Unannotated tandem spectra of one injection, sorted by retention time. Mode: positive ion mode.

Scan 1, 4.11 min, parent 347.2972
m/z 129.0254(19) / 135.0535(32) / 145.0838(18) / 150.0960(16) / 161.1325(16) / 186.9266(17) / 188.9182(19) / 207.1378(17) / 229.0696(22) / 230.8969(19) / 251.1356(16) / 253.9473(18) / 258.1191(18) / 264.9521(18) / 284.9176(18) / 286.9402(17) / 290.0096(17) / 320.9035(18) / 330.1049(16) / 345.1655(100) / 345.2245(27) / 345.2499(21).

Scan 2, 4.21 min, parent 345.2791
m/z 108.0903(49) / 136.0477(91) / 145.1102(51) / 149.0960(46) / 151.0778(44) / 188.0930(49) / 188.9183(44) / 191.0994(100) / 208.0956(47) / 211.0749(49) / 221.1123(48) / 223.1115(52) / 235.1307(56) / 246.1523(45) / 248.0573(49) / 251.9468(51) / 263.1245(42) / 267.1610(41) / 268.0648(42) / 268.9421(41) / 281.0941(50) / 343.2242(50).

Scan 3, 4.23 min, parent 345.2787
m/z 100.9994(76) / 113.0626(100) / 119.0896(75) / 121.0940(78) / 148.0451(83) / 163.0355(83) / 191.0999(98) / 191.1351(81) / 193.1656(85) / 220.9348(97) / 221.1123(76) / 246.9427(92) / 263.1057(100) / 269.0139(78) / 272.9224(88) / 281.9323(97) / 288.0911(75) / 291.8938(88) / 299.1312(98) / 300.8741(76) / 306.0364(78) / 316.0822(85).

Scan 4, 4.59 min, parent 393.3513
m/z 133.0606(33) / 149.0235(49) / 173.1158(35) / 205.0831(57) / 207.1327(32) / 223.1296(31) / 233.1493(55) / 246.1683(33) / 264.9043(35) / 279.0949(36) / 289.1713(39) / 305.1675(75) / 310.9837(31) / 317.1718(43) / 318.1839(47) / 341.0174(35) / 347.1822(65) / 347.9138(31) / 348.1811(49) / 371.1613(31) / 375.2406(32) / 391.2081(100).

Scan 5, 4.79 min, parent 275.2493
m/z 88.1026(42) / 107.0459(43) / 158.0528(41) / 162.9645(47) / 169.0908(46) / 171.0504(42) / 175.0035(44) / 187.1037(43) / 191.0802(44) / 197.0201(53) / 198.0089(46) / 206.8803(44) / 208.9379(51) / 213.1331(43) / 213.9154(43) / 216.9400(54) / 234.9492(71) / 235.1320(71) / 236.1300(43) / 239.1151(56) / 273.1438(100) / 273.1776(85).

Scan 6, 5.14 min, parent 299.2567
m/z 122.0578(62) / 123.0780(57) / 133.1020(48) / 139.1108(56) / 147.1099(53) / 157.1112(53) / 158.9301(52) / 188.0664(51) / 195.1602(47) / 208.1136(46) / 214.9243(53) / 220.1109(62) / 220.9394(56) / 220.9828(51) / 222.1234(99) / 251.0545(58) / 252.8583(52) / 257.2436(49) / 258.2448(47) / 258.2831(56) / 271.9181(64) / 297.1771(100).

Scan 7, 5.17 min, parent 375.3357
m/z 133.0607(23) / 146.1387(23) / 149.0571(23) / 196.0816(24) / 218.9638(25) / 233.1161(23) / 285.1841(22) / 292.8544(28) / 293.8668(22) / 294.9494(33) / 296.0921(22) / 309.0425(22) / 312.2451(22) / 312.9348(23) / 322.4023(22) / 330.8912(22) / 337.9260(22) / 358.0810(23) / 360.6806(22) / 372.8928(24) / 373.1596(24) / 373.1980(100).

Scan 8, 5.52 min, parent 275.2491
m/z 117.1153(50) / 119.0856(45) / 140.9595(42) / 142.0699(42) / 152.1123(44) / 154.0291(43) / 161.9602(48) / 164.0668(47) / 174.9643(44) / 181.1172(45) / 195.9083(43) / 196.9883(43) / 197.0194(44) / 198.1297(53) / 219.1168(52) / 231.9015(48) / 234.9502(100) / 235.0459(47) / 240.9348(48) / 260.0003(43) / 273.1435(74) / 273.1846(53).

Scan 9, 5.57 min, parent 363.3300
m/z 104.9662(22) / 112.8620(22) / 167.1132(25) / 226.9480(55) / 235.1375(22) / 243.0990(26) / 257.1951(26) / 263.1190(22) / 272.9067(23) / 276.1317(24) / 286.0854(26) / 293.1574(22) / 309.0179(26) / 315.2062(22) / 317.2057(26) / 327.6515(27) / 340.0332(22) / 340.8705(27) / 346.8455(28) / 347.2591(25) / 359.2040(22) / 361.2385(100).

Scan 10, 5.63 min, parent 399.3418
m/z 158.1057(19) / 193.0833(29) / 194.8351(19) / 216.0492(18) / 218.8255(20) / 232.1109(25) / 257.1809(25) / 259.1380(20) / 263.9014(19) / 267.1314(100) / 275.8972(18) / 287.1302(20) / 288.9745(30) / 289.0997(19) / 289.1750(31) / 302.7838(19) / 315.1605(24) / 325.1765(22) / 331.1484(20) / 360.1555(21) / 393.1300(22) / 396.2497(19).

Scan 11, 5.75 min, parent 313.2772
m/z 133.0881(60) / 180.1434(61) / 182.8649(68) / 185.1083(64) / 196.9211(71) / 201.9126(62) / 232.9937(66) / 234.9725(61) / 242.1936(64) / 244.9145(66) / 248.9583(61) / 254.2207(70) / 257.0943(62) / 264.0627(73) / 272.7060(87) / 273.1466(81) / 275.1535(64) / 276.1977(70) / 284.9619(61) / 286.1997(71) / 311.1731(64) / 311.2574(100).

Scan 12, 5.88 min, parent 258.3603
m/z 121.9678(48) / 135.0842(35) / 139.1086(40) / 155.0551(43) / 166.0410(38) / 175.1436(35) / 178.9917(50) / 179.9649(39) / 181.0692(47) / 188.9875(38) / 189.1643(42) / 191.0396(37) / 195.1382(38) / 209.0250(39) / 219.1408(48) / 222.0910(49) / 224.0916(42) / 231.0661(44) / 235.9412(38) / 236.9450(55) / 246.0470(45) / 256.2673(100).

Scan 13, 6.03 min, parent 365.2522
m/z 90.9787(26) / 100.9999(18) / 123.0760(20) / 141.0875(24) / 147.0812(20) / 149.0234(22) / 158.9586(22) / 199.1091(18) / 226.9466(42) / 255.9444(23) / 269.1376(23) / 272.9239(20) / 297.1416(20) / 297.1787(32) / 313.1790(19) / 316.9904(26) / 319.2148(23) / 327.1907(19) / 330.9354(21) / 334.8827(18) / 337.3748(23) / 363.2479(100).

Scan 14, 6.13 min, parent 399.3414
m/z 184.0652(34) / 199.0642(31) / 215.0677(30) / 219.0998(54) / 249.0974(30) / 267.1450(29) / 269.1460(43) / 273.1508(30) / 273.8486(30) / 281.1090(32) / 294.1439(33) / 310.1603(33) / 313.1891(29) / 320.3123(40) / 331.9898(32) / 338.8314(30) / 339.9937(31) / 352.9931(46) / 353.1757(46) / 354.6703(32) / 354.8671(36) / 397.2344(100).

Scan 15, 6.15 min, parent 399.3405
m/z 149.0939(35) / 159.0785(35) / 166.0617(35) / 188.1159(36) / 195.0952(37) / 204.9363(49) / 208.0939(45) / 246.1939(43) / 262.9263(49) / 273.1153(36) / 282.3282(38) / 319.1165(36) / 330.9281(36) / 331.1888(73) / 331.9317(36) / 344.9512(36) / 353.1699(65) / 381.1828(41) / 385.2388(44) / 397.1891(100) / 397.2301(70) / 397.2957(36).

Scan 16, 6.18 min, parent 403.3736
m/z 107.0462(16) / 121.0573(18) / 124.9910(16) / 139.1109(18) / 147.0859(18) / 161.0954(21) / 205.0843(20) / 217.0920(17) / 233.9430(16) / 251.0894(17) / 272.8347(18) / 273.1208(16) / 295.3326(18) / 315.1501(24) / 317.8765(16) / 327.9655(18) / 338.0547(18) / 356.3961(19) / 359.8951(16) / 363.1861(18) / 383.2203(16) / 401.2275(100).

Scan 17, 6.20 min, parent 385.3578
m/z 113.0589(28) / 148.0822(28) / 157.0666(34) / 164.0850(40) / 171.0433(29) / 177.1407(28) / 217.0511(34) / 224.9059(27) / 273.1211(28) / 274.1450(30) / 275.1477(31) / 277.0757(28) / 310.2303(29) / 314.8678(39) / 331.1453(33) / 344.6924(36) / 351.0325(34) / 351.2565(27) / 352.9069(37) / 353.9546(29) / 383.2152(100) / 383.2868(31).

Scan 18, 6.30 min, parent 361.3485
m/z 95.0827(20) / 119.0839(23) / 123.1159(14) / 159.9652(13) / 160.1170(14) / 172.1149(13) / 175.0518(15) / 226.9456(13) / 232.9126(13) / 234.9003(15) / 237.1604(12) / 251.9737(13) / 261.1513(14) / 281.1829(12) / 287.8632(13) / 291.2430(14) / 299.1985(21) / 318.0226(13) / 318.1362(12) / 320.8898(16) / 333.0934(13) / 359.2182(100).

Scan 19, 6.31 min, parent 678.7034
m/z 160.1976(63) / 173.0902(87) / 228.1142(79) / 262.1525(76) / 288.0421(87) / 313.1682(82) / 317.2033(76) / 375.1957(68) / 386.2437(79) / 388.9277(71) / 429.8861(82) / 439.0291(87) / 479.2957(68) / 556.7753(95) / 559.0035(74) / 566.8185(85) / 591.7889(100) / 593.2859(87) / 600.4189(74) / 601.3849(76) / 615.7952(84) / 616.8031(79).

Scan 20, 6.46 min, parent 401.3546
m/z 120.0922(46) / 149.0972(45) / 175.1395(42) / 178.1029(44) / 188.0542(42) / 197.1017(44) / 207.1001(76) / 222.9357(43) / 229.1182(64) / 263.1473(43) / 277.1371(46) / 282.3132(52) / 284.2628(46) / 301.1395(75) / 302.1476(63) / 328.9020(46) / 347.2526(45) / 352.1692(45) / 355.0735(61) / 368.0880(47) / 399.2164(58) / 399.3074(100).

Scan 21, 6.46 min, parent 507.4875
m/z 112.0545(49) / 128.9478(51) / 157.1025(60) / 191.0657(57) / 210.9212(68) / 259.1143(66) / 279.0488(49) / 288.9262(57) / 290.9355(69) / 315.2088(56) / 352.1356(51) / 381.8422(48) / 417.8051(51) / 421.2155(100) / 432.8479(66) / 442.8386(58) / 443.1779(52) / 453.5025(55) / 457.3293(51) / 463.2261(51) / 465.2458(62) / 504.3258(58).

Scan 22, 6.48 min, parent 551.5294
m/z 127.0338(51) / 201.0696(53) / 218.9183(48) / 220.9371(51) / 226.9521(73) / 235.1394(51) / 247.0642(47) / 273.1555(58) / 288.9167(51) / 301.1398(100) / 401.2322(52) / 418.8829(55) / 432.9554(51) / 436.1043(47) / 439.3815(53) / 439.8572(47) / 441.2872(86) / 442.2857(58) / 473.3513(49) / 531.9225(49) / 545.2246(49) / 549.3452(89).

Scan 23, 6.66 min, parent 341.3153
m/z 95.9467(66) / 140.9558(47) / 149.0654(51) / 149.1334(48) / 157.0997(50) / 181.0943(54) / 187.0726(46) / 196.0020(49) / 196.0745(52) / 220.9310(46) / 239.0402(52) / 263.1308(58) / 264.8932(51) / 283.1326(58) / 297.0640(57) / 301.1462(90) / 311.1508(53) / 312.3843(55) / 313.8564(58) / 338.1151(55) / 339.1944(100) / 339.2344(74).

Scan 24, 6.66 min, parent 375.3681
m/z 151.0719(44) / 155.0782(36) / 171.0779(38) / 222.1159(43) / 234.1635(49) / 234.8828(52) / 250.9394(54) / 261.1104(45) / 273.1355(46) / 281.1669(40) / 288.9221(39) / 289.1420(47) / 301.1394(100) / 306.1438(56) / 312.9016(58) / 316.6552(38) / 318.8655(42) / 327.1280(62) / 327.1528(41) / 338.0931(43) / 353.2675(38) / 359.4215(44).

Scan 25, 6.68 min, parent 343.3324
m/z 78.8758(6) / 112.1217(7) / 129.0673(5) / 186.1943(7) / 194.9584(6) / 212.9663(5) / 219.1042(6) / 220.0855(5) / 225.1694(6) / 241.0722(6) / 263.1241(6) / 272.8886(9) / 279.1545(6) / 295.9362(7) / 297.2078(6) / 300.1625(5) / 301.1389(9) / 303.1248(6) / 321.0760(5) / 332.0163(5) / 341.2068(100) / 341.2616(10).

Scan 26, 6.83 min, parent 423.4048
m/z 133.1007(8) / 152.0832(8) / 221.1532(10) / 223.0693(10) / 266.0252(8) / 279.1552(55) / 279.1926(19) / 280.1627(45) / 281.1698(50) / 282.1716(12) / 288.9206(15) / 289.1525(8) / 298.1287(8) / 307.1857(95) / 308.1939(100) / 309.2010(100) / 310.1985(10) / 358.1703(8) / 394.2266(8) / 400.2760(9) / 421.2505(11) / 421.2816(12).

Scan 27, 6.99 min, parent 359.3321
m/z 191.0686(7) / 195.0972(10) / 231.0986(8) / 231.1329(14) / 232.1414(11) / 235.1272(6) / 271.1638(6) / 272.1738(25) / 273.1822(9) / 279.1946(11) / 283.1703(7) / 285.1817(6) / 287.1624(6) / 288.9208(10) / 301.1732(6) / 311.1615(10) / 312.1626(8) / 313.1754(100) / 314.1768(22) / 341.2051(14) / 343.2255(9) / 357.2027(19).

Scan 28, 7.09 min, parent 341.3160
m/z 111.1144(48) / 148.1165(47) / 163.1486(47) / 175.1469(43) / 179.1042(55) / 191.1449(43) / 193.1201(49) / 195.1361(58) / 207.1137(47) / 213.8762(57) / 215.1763(48) / 224.9097(97) / 233.1105(43) / 242.9235(47) / 259.1359(44) / 274.0272(50) / 296.8578(43) / 302.1725(52) / 324.1609(49) / 325.2183(55) / 339.1884(100) / 339.2359(49).

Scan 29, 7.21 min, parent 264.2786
m/z 95.0481(29) / 124.9894(36) / 134.0044(29) / 137.0468(88) / 138.0523(30) / 152.0686(100) / 153.0781(30) / 154.0735(30) / 154.9369(30) / 163.8487(35) / 186.0559(30) / 194.9307(34) / 216.9319(31) / 220.9302(29) / 221.9260(37) / 223.9825(29) / 230.9311(31) / 241.0867(37) / 244.8633(29) / 245.0471(33) / 248.9068(29) / 252.8567(30).

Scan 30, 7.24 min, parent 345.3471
m/z 113.0593(23) / 167.0871(21) / 171.0777(19) / 185.0906(19) / 189.1963(19) / 193.0807(34) / 217.1223(34) / 235.1297(32) / 240.1449(21) / 245.8420(21) / 248.9066(25) / 248.9317(21) / 259.1286(49) / 261.1005(19) / 264.9286(19) / 302.1865(19) / 321.0831(21) / 326.2176(19) / 329.1972(19) / 330.2163(19) / 341.2068(43) / 343.2163(100).

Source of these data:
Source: Cyanobacteria
MS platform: maXis
Preparation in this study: Cyanobacterial extracts fractionated in 96-well plates, analyzed by LC-ESI-qToF MS/MS on a maXis instrument.
Method: LC-ESI-qToF MS/MS, maXis
Project: Cyanobacteria
